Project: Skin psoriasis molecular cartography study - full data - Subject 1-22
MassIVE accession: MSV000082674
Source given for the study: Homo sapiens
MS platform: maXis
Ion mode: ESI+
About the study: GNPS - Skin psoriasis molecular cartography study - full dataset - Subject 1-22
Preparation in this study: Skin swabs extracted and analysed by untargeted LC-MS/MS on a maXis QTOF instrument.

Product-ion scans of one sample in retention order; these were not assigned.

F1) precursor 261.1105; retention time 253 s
mass|Abund
95.0495|8
95.0902|6
105.0702|7
123.0809|8
124.0778|12
127.0718|7
133.0637|7
146.0904|9
147.1110|7
149.0220|8
151.0775|16
151.1090|7
162.1767|3
191.0718|4
197.1200|15
209.1437|6
215.1348|8
225.1438|8
243.1587|19
244.1641|6
261.1119|100

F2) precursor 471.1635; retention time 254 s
mass|Abund
96.0541|13
101.0587|11
125.0541|10
140.0463|11
143.1095|13
162.0350|12
244.0647|13
246.0626|14
279.1139|12
283.1169|9
283.1537|10
290.2018|13
295.1877|12
347.1268|12
377.1194|13
378.9438|10
415.2570|9
435.2281|11
437.3209|13
439.2280|14
450.2780|12
471.1632|100

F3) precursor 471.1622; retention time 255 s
mass|Abund
95.0844|19
106.0880|24
116.0755|16
119.0869|19
119.8691|21
121.1020|22
141.0857|19
223.1355|16
236.0811|21
237.1422|21
259.0685|18
261.1300|19
299.0668|16
315.1536|20
334.1100|23
339.1727|18
365.2088|17
451.2234|20
451.2699|28
453.2654|24
455.1295|25
471.1640|100

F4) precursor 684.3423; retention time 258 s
mass|Abund
144.0550|52
155.0736|54
156.0706|70
173.0885|48
192.0677|47
209.0803|48
217.1057|48
234.1575|55
265.1553|57
275.9873|50
291.1167|55
294.1535|50
340.1176|57
353.2290|100
354.2323|46
389.1739|80
433.2069|82
433.2890|54
561.2596|47
649.3023|66
682.3322|61
684.3403|58

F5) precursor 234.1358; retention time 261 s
mass|Abund
101.0107|36
127.0561|38
129.0628|29
141.0337|19
155.0690|46
173.0789|100
175.1003|14
178.0775|35
178.9779|32
191.0937|39
192.1339|7
210.1021|43
213.1125|43
217.1074|90
218.1128|24

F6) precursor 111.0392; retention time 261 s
mass|Abund
77.9967|74
87.0056|85
88.0228|50
96.0112|83
97.0248|100

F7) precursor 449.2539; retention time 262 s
mass|Abund
127.1098|55
133.1026|49
143.1033|48
155.0714|67
189.1256|60
199.1378|65
233.0819|51
239.1453|56
245.1434|50
264.0258|57
316.1069|58
337.2056|48
345.1774|74
361.2002|58
378.2163|48
393.2553|54
413.0599|55
429.2528|88
430.2447|50
431.9163|51
447.2615|100
449.2534|96

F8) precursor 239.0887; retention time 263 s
mass|Abund
89.0592|46
105.0360|39
161.1000|44
163.0745|39
165.0654|55
205.1780|52
211.0599|27
221.1266|45
221.1532|40
222.1210|34
223.1295|51
239.0918|100

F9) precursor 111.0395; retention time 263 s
mass|Abund
88.0173|29
90.5257|40
98.5121|100
99.0128|36
99.5320|43
100.5078|30
101.2646|28
108.5323|26

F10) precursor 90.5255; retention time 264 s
mass|Abund
79.0150|60
88.0211|100
88.5235|39

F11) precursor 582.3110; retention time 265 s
mass|Abund
101.0608|21
105.0321|18
120.0848|24
137.0606|19
155.0716|39
173.0755|19
173.0965|19
195.1050|18
243.1310|20
259.1455|25
261.1384|23
316.1639|24
355.1210|19
389.1751|33
407.2028|19
433.2057|28
507.2794|21
565.2975|29
579.3423|53
579.4506|21
580.3507|49
582.3139|100

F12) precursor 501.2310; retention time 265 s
mass|Abund
98.0695|16
123.0393|19
125.0986|25
168.0570|26
182.1248|19
183.1403|17
194.0983|18
227.1356|16
229.0781|15
241.1141|17
308.1734|17
317.2146|18
357.1983|25
401.1002|17
410.1687|23
434.1757|20
451.2195|17
483.3238|15
493.5253|18
499.2294|17
499.3080|16
501.2312|100

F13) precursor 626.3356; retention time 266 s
mass|Abund
155.0720|30
173.0828|50
177.0920|14
206.1159|13
208.0641|15
209.0805|14
217.1063|31
252.2031|14
306.1837|13
312.1082|15
323.0869|14
340.1105|13
366.9127|16
389.1858|16
433.2079|16
515.3614|14
608.8171|14
609.3137|29
609.3934|14
610.3190|26
624.3724|14
626.3371|100

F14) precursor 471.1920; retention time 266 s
mass|Abund
111.0863|40
111.1156|36
125.0963|72
143.1094|39
161.1177|35
227.0575|41
239.1249|46
245.0687|42
245.1498|36
255.0969|37
259.0685|54
273.0979|42
285.1643|40
291.1104|100
301.1014|59
305.1723|40
419.2609|50
437.2946|44
439.3144|36
463.2060|35
468.2641|40
468.3028|37

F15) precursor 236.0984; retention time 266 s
mass|Abund
97.0993|19
125.0951|22
128.1160|18
154.0919|24
176.1066|17
177.1582|24
183.1132|24
187.1026|19
195.1215|24
199.1239|24
200.1182|15
200.1407|17
201.1290|13
201.1600|23
211.8838|13
215.0555|16
217.1069|18
217.1382|18
218.1091|24
218.1505|100
219.1454|38
227.0545|19

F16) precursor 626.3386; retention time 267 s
mass|Abund
89.0535|31
127.0717|30
155.0692|42
167.0686|34
176.1065|32
182.0923|30
239.1237|32
242.1520|34
256.1074|30
286.1385|35
345.1663|41
372.2207|35
385.1254|36
389.1855|39
411.1067|36
465.0986|33
465.2229|31
520.1830|40
592.2824|32
593.3376|36
610.4167|33
626.3423|100

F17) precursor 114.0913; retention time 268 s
mass|Abund
96.0774|10
114.0915|100

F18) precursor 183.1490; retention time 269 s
mass|Abund
80.9492|37
97.0640|33
97.9729|46
111.1156|52
140.0744|58
143.9620|33
149.0656|50
156.1382|47
159.9657|100
165.0909|39
183.1508|57

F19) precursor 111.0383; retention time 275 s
mass|Abund
87.0071|70
89.0197|100
91.0247|88
97.0307|72
99.0099|92
105.0115|78
108.0151|78
111.0394|65

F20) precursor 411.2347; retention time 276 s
mass|Abund
94.9796|32
111.0841|28
125.0917|29
127.0806|25
133.0979|26
140.0673|25
163.0638|24
167.1096|25
175.0738|24
213.1297|24
223.1381|27
230.1501|26
231.1041|24
237.1450|32
251.1621|31
253.1603|22
338.7001|34
367.7047|22
375.2158|24
390.1547|31
409.2625|42
411.2315|100

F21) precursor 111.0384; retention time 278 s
mass|Abund
88.0196|33
89.5927|24
90.5246|36
97.0306|35
98.5099|100
99.5335|26
107.5197|29

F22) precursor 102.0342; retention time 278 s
mass|Abund
88.0246|100
91.9964|14
97.0267|21

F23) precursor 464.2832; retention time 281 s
mass|Abund
121.1019|44
165.1292|49
167.1071|36
167.1405|35
169.0904|36
171.0985|37
172.1037|43
175.1054|37
231.1223|100
249.1059|66
251.1306|44
260.0931|46
280.1308|35
298.1492|39
362.2171|37
369.2007|46
391.3376|39
410.2485|41
411.2493|38
429.2524|82
448.3139|36
459.5333|49

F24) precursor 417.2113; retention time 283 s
mass|Abund
97.0639|18
99.0799|22
114.0665|19
155.0693|17
173.0828|46
191.0661|31
217.1091|39
218.1507|19
219.1502|23
220.1372|18
230.1471|20
237.1083|18
245.1336|25
274.1869|18
345.1662|30
347.1931|18
385.2540|19
399.1873|18
400.2397|26
414.1675|23
415.2727|18
417.2101|100

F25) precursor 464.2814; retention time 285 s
mass|Abund
101.0587|70
133.0591|51
149.0219|58
149.0578|100
150.0697|66
169.1203|62
183.1051|56
218.1656|54
237.0734|62
239.0839|50
239.1608|53
245.1425|51
260.0516|52
274.1970|57
341.0918|65
367.1525|56
390.2336|67
411.2418|56
429.2887|49
435.2943|51
445.2719|56
449.2997|55

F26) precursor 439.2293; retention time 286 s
mass|Abund
97.0622|26
173.0764|29
180.0755|22
189.1313|22
199.1464|28
211.0918|22
224.0869|25
249.1095|26
256.9356|25
267.2077|24
275.1923|22
305.2975|26
309.1828|24
325.1558|26
341.2005|29
362.1042|23
379.1762|35
405.2715|23
436.8764|38
437.1964|27
437.2445|55
439.2238|100

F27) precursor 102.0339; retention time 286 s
mass|Abund
80.0201|43
88.0238|100
91.0249|35

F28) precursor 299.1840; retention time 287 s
mass|Abund
124.0778|15
137.0930|12
138.0957|11
169.1229|9
191.1102|13
196.1280|7
199.1014|13
213.9927|8
227.1234|12
235.2083|10
240.8763|6
240.9071|8
257.2465|12
262.1911|10
263.1996|10
273.0953|13
281.1934|11
283.1804|10
283.2640|6
299.1820|100

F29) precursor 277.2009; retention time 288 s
mass|Abund
91.0532|28
111.0800|32
117.0714|25
151.1065|32
169.0298|44
171.1376|70
171.1610|42
190.0838|33
192.0898|27
199.0397|36
203.0564|39
204.1428|27
205.1153|24
216.1414|30
217.1145|38
221.1148|45
233.1327|100
233.1882|38
234.1028|32
234.1333|28
247.1302|36
249.0967|25

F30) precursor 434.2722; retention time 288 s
mass|Abund
93.0790|32
102.0664|48
105.0707|35
119.0825|35
127.1121|35
137.0511|39
141.0526|29
173.1198|29
181.0891|42
217.1421|30
227.1264|74
228.1221|30
229.1464|30
245.1377|36
251.1655|30
283.0533|30
301.1467|34
305.9019|30
370.6539|41
377.2081|38
383.6874|34
399.2307|100

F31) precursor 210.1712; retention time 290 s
mass|Abund
85.0639|28
93.0693|24
100.0993|100
105.0340|30
107.0888|26
128.0372|33
133.1049|24
133.9687|6
138.1296|35
149.0609|94
149.1311|37
153.0874|28
163.0715|35
175.0976|24
177.0496|10
193.0608|17
193.1295|47
195.1214|29
199.1069|39
210.1683|40

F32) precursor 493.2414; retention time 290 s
mass|Abund
151.1162|31
156.1104|26
161.1075|30
178.0668|31
181.1600|29
189.1256|26
203.1498|35
207.1360|30
229.0778|31
248.1093|34
249.1118|55
261.1202|37
267.1229|27
280.1343|41
291.1100|33
304.2021|33
305.1344|28
314.2083|32
442.2692|29
491.2650|32
491.2934|35
493.2454|100

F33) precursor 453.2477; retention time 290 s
mass|Abund
99.0443|27
109.1047|19
125.1051|23
133.0889|29
185.1092|20
221.1324|20
227.1239|23
233.1122|27
239.0838|27
267.1197|24
285.0769|19
293.1838|19
303.1889|23
314.6665|19
415.1717|19
418.0120|21
419.2505|21
429.0085|29
437.2665|21
451.2219|57
451.2644|35
453.2459|100

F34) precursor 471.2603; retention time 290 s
mass|Abund
121.0976|37
128.0799|40
135.1146|39
137.1302|40
151.1162|52
163.1113|49
171.0726|43
171.0986|46
181.1199|37
186.1113|40
227.1255|100
228.1340|37
239.0869|37
239.1730|42
246.1935|45
277.2040|39
283.1550|44
305.2520|38
398.1747|52
407.2063|44
435.2735|48
453.2475|47

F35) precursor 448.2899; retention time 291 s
mass|Abund
107.0833|45
111.0842|43
127.0426|42
133.0636|57
133.0797|62
163.0740|44
167.0661|56
225.1055|51
241.1416|47
243.1571|50
245.1368|43
305.1791|50
307.1548|100
319.1574|56
349.1221|53
367.2172|46
401.6852|54
405.1630|56
413.2505|98
413.3024|62
415.7309|46
446.2329|62

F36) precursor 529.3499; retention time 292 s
mass|Abund
101.0607|62
121.1042|53
123.0833|49
135.1124|67
153.0924|39
173.1120|49
239.0809|44
241.1479|44
245.1529|40
248.1344|40
249.1061|40
261.1042|47
285.1006|38
369.1743|39
473.2977|51
477.3153|40
491.2663|42
495.3271|40
522.6574|39
527.2532|76
527.3273|42
529.3532|100

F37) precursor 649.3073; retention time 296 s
mass|Abund
111.0425|10
113.0581|11
145.0995|9
153.0455|11
155.0701|41
168.1289|11
173.0802|17
174.0836|13
199.0984|14
203.1043|9
216.9925|11
217.1058|36
246.1341|10
261.1466|10
301.1258|11
345.1564|10
389.1674|16
390.1876|17
393.2984|11
421.2696|11
433.2050|10
649.3044|100

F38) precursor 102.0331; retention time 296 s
mass|Abund
83.9619|7
84.9612|23
85.0235|7
88.0223|100

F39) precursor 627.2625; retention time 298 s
mass|Abund
133.1187|26
155.0689|28
171.1012|27
191.1047|28
195.1381|23
199.1406|29
225.0190|29
241.1663|22
246.1373|25
261.0399|26
307.2698|25
349.1593|24
350.8962|26
353.6573|29
358.2405|24
362.0470|28
429.2227|27
455.2310|28
469.2366|25
491.3234|29
625.3530|25
627.2662|100

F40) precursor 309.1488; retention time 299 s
mass|Abund
135.0824|24
139.0388|19
142.0933|20
169.0660|25
170.0756|25
175.0660|21
176.1197|22
177.0523|22
181.0583|24
183.0889|24
189.0737|22
196.0862|30
207.0788|23
226.0670|26
229.0910|26
235.0780|30
235.1113|21
255.1048|27
278.1112|25
291.1952|22
293.1997|21
309.1517|100

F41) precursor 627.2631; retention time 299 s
mass|Abund
123.0502|29
161.1327|20
173.0799|17
175.0739|18
213.1357|20
219.0797|15
255.0714|23
261.0849|19
280.3306|15
281.1467|20
306.7195|17
316.2838|23
317.2886|15
339.2787|21
344.1404|21
345.1368|21
357.0713|16
413.2048|20
424.3151|17
559.3329|16
589.9095|17
627.2634|100

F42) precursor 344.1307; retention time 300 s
mass|Abund
99.0768|14
111.1135|15
150.0624|18
155.0692|58
163.0322|15
163.0901|17
173.0832|15
179.1109|15
189.1147|16
192.1504|14
203.0620|15
245.0781|16
251.0787|43
254.0913|13
258.1029|13
259.0460|14
261.0592|13
261.1331|16
267.1035|15
273.0685|14
339.1139|13
344.1279|100

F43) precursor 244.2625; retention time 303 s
mass|Abund
107.0873|8
141.0973|5
143.9977|10
197.0783|7
206.0129|7
221.0643|5
223.0283|7
225.1561|12
227.9357|11
235.9189|7
244.2604|100

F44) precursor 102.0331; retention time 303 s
mass|Abund
79.0168|69
87.9818|62
88.0225|100
97.0314|55

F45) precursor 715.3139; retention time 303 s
mass|Abund
137.0673|54
159.1151|57
199.0928|60
205.0069|60
218.1214|60
222.1237|54
234.0022|65
244.0861|60
261.1232|100
267.1812|60
272.2547|57
301.0947|58
382.2010|54
432.0441|59
505.1986|69
538.2740|53
608.1200|65
613.3325|55
619.2299|68
711.3477|57
713.3586|94
713.4807|63

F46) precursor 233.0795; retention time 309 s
mass|Abund
146.9688|27
173.0814|100
175.0293|25
179.1030|48
189.0165|31
214.9915|36
217.0777|50
217.1111|77
217.1539|60
218.1145|56

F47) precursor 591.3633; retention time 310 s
mass|Abund
103.0731|50
120.0804|56
153.0949|50
165.0910|53
169.8113|57
171.1013|56
185.0850|57
201.1263|49
207.1218|57
269.1577|66
287.1620|50
304.2840|50
323.1406|50
356.1105|50
380.2685|52
399.2428|50
497.0422|78
588.2839|66
589.2582|62
589.3644|82
591.3620|58
591.3698|100

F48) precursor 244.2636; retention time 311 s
mass|Abund
95.0513|12
125.0940|18
151.1162|20
203.0308|15
209.1637|7
211.1291|6
215.1137|15
226.2493|10
227.1592|19
233.1304|19
238.9517|21
244.2623|100

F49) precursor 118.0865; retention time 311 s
mass|Abund
79.9329|16
118.0855|100

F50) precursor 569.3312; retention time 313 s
mass|Abund
88.0750|27
107.0524|26
124.0799|28
145.0995|29
173.1249|24
174.1124|24
180.0752|26
207.1015|24
217.0774|28
221.1175|33
227.1310|31
233.0696|27
275.1687|25
293.2097|24
335.2552|28
383.2355|25
387.2701|27
409.2218|24
425.1342|28
531.2314|26
567.3506|37
569.3278|100

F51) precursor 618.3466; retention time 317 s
mass|Abund
95.0475|62
120.0912|73
125.0963|67
170.1197|68
189.1105|70
211.9937|63
217.0161|79
223.1413|70
227.1306|97
269.1021|75
301.1605|65
327.9648|69
347.1786|67
349.1965|69
365.2429|70
375.2185|77
411.2440|64
583.3196|93
584.3127|78
601.3176|100
601.3640|88
615.2974|73

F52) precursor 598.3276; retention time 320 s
mass|Abund
86.0587|56
137.0906|75
153.0873|58
200.1461|65
205.1209|100
219.1620|55
221.1915|60
231.0558|60
234.1574|58
311.1920|55
343.2301|53
353.2161|54
385.1799|60
396.1818|70
396.3123|54
409.2153|67
421.3390|67
436.9588|71
531.2957|67
545.3499|54
595.3355|67
598.3328|98

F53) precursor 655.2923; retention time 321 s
mass|Abund
120.0781|6
151.0795|6
195.1214|6
213.1501|7
215.1254|9
225.1293|7
229.1530|6
257.1297|7
258.1508|6
307.1966|6
340.1103|6
363.1410|6
371.1208|7
475.1763|6
496.7183|7
511.1546|8
543.3041|6
621.3295|6
626.4290|6
653.3393|11
653.3958|9
655.2927|100

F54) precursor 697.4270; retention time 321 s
mass|Abund
121.1085|33
149.0922|25
164.1267|30
173.1380|26
176.1171|28
287.1381|24
305.1790|31
314.9980|23
347.1636|25
361.2606|25
371.2050|24
412.2079|30
490.3191|24
491.2924|25
509.3332|30
515.1522|36
585.2015|25
592.7277|24
645.4080|25
695.3741|35
695.4142|51
697.4294|100

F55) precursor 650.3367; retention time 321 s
mass|Abund
102.0684|16
119.0868|16
159.1177|14
166.0885|14
169.0918|14
173.0845|45
175.0739|17
245.1309|19
271.1211|14
299.1422|14
325.1733|14
355.2216|14
369.1091|14
383.2318|14
433.2165|15
445.1123|15
476.2516|14
499.2336|16
620.8737|16
633.3019|32
634.3330|25
650.3414|100

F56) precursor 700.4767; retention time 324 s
mass|Abund
103.0346|29
151.0794|31
166.1063|36
171.1192|36
184.0773|28
193.0827|28
225.0456|31
228.1218|33
239.1420|28
244.1730|28
268.2628|100
269.2651|72
286.2768|51
287.2843|29
288.2528|57
349.2555|28
423.2588|36
437.2037|35
520.2960|30
652.3094|32
684.4389|28
700.4871|48

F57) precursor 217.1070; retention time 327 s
mass|Abund
155.0721|40
173.0854|14
173.1143|61
175.0632|35
176.1142|39
184.0961|28
193.0882|28
201.1061|43
203.1269|31
217.1065|100

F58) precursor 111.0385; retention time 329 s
mass|Abund
79.0130|52
88.0237|60
97.0306|28
99.0119|49
100.0314|100
101.0665|21
111.0401|59

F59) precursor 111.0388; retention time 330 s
mass|Abund
87.0008|40
88.0225|47
96.0111|41
97.0278|48
99.0159|100
100.0359|58
105.0176|18
108.0254|50

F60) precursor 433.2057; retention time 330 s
mass|Abund
111.0436|75
155.0689|100
156.0717|49
173.0797|51
174.0809|46
195.0990|53
197.1117|47
208.1038|88
209.1089|76
217.1056|72
245.1494|54
247.0924|61
261.1338|63
268.1210|53
271.1503|46
318.3018|59
404.6985|49
415.2442|48
424.1929|81
424.7119|54
425.1873|64
431.3625|54

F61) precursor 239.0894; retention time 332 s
mass|Abund
124.0822|28
153.0949|29
173.0414|25
197.1092|29
209.8429|36
217.0689|22
221.1887|28
237.1024|25
239.0909|100

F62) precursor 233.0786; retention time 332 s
mass|Abund
155.0715|33
156.0707|37
173.0804|29
173.1068|30
187.0292|28
203.1329|42
217.1058|100
218.8857|17
233.0804|72

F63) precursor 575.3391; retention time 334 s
mass|Abund
111.0716|42
143.1051|42
158.0963|32
187.1052|42
198.0844|35
199.1266|47
237.0472|35
248.0278|37
281.1567|36
294.2217|47
299.0115|36
329.1754|36
337.1068|100
366.2997|40
437.2416|33
443.2187|36
463.2827|36
473.2326|38
489.2764|36
541.3492|32
556.3656|35
575.3402|57
